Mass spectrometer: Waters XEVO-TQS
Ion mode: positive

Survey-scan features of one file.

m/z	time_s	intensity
144.683	275	5.5e7
144.619	275	5.2e7
731.240	276	1.3e8
731.176	276	1.3e8
144.939	276	6.9e7
144.875	276	6.9e7
145.067	276	6.4e7
145.131	276	6.4e7
144.747	276	5.8e7
145.195	276	5.5e7
144.555	276	5.1e7
145.259	276	4.3e7
144.491	276	4.2e7
730.408	278	1.3e8
731.304	278	1.3e8
731.240	286	1.3e8
731.176	286	1.3e8
730.408	287	1.3e8
731.304	288	1.3e8
714.726	291	1.3e8
714.854	291	1.3e8
715.814	292	7.1e7
731.240	294	1.3e8
714.598	294	1.3e8
715.110	294	1.3e8
715.558	294	7.0e7
715.878	294	6.8e7
730.408	295	1.3e8
714.982	295	1.3e8
714.534	295	1.3e8
715.174	295	1.2e8
714.470	295	1.1e8
715.430	295	8.7e7
715.622	295	7.1e7
716.006	295	6.6e7
716.070	296	6.2e7
714.790	297	1.3e8
714.918	297	1.3e8
715.046	297	1.3e8
715.238	297	1.1e8
715.366	297	9.2e7
715.494	297	7.3e7
715.942	297	6.6e7
716.262	297	4.9e7
715.302	298	9.9e7
715.750	298	6.9e7
715.686	298	6.8e7
716.134	298	6.1e7
716.198	298	5.7e7
319.584	298	5.0e7
731.240	299	1.3e8
320.096	299	7.2e7
320.032	299	6.6e7
319.968	299	6.5e7
319.904	299	6.5e7
319.840	299	6.3e7
320.160	299	6.2e7
320.224	299	6.2e7
319.776	299	6.1e7
319.712	299	5.9e7
320.352	299	5.4e7
319.648	299	5.4e7
320.288	299	5.4e7
731.304	300	1.3e8
731.368	302	1.3e8
731.432	304	1.3e8
731.816	307	1.3e8
730.344	308	1.3e8
731.752	308	1.3e8
731.560	308	1.3e8
731.496	311	1.3e8
731.688	311	1.3e8
731.880	312	1.3e8
731.624	312	1.3e8
730.344	316	1.3e8
732.008	316	1.3e8
731.944	316	1.3e8
731.752	316	1.3e8
731.560	316	1.3e8
731.624	316	1.3e8
732.136	316	1.3e8
154.926	320	7.0e7
155.182	320	6.8e7
154.670	320	5.5e7
732.008	321	1.3e8
731.944	321	1.3e8
155.118	321	7.4e7
155.310	321	6.2e7
155.374	322	5.4e7
731.624	323	1.3e8
730.344	327	1.3e8
731.880	327	1.3e8
731.752	327	1.3e8
154.990	327	6.9e7
732.456	328	1.1e8
732.648	328	1.1e8
732.712	328	1.1e8
732.520	328	1.0e8
732.776	328	1.0e8
732.904	328	9.9e7
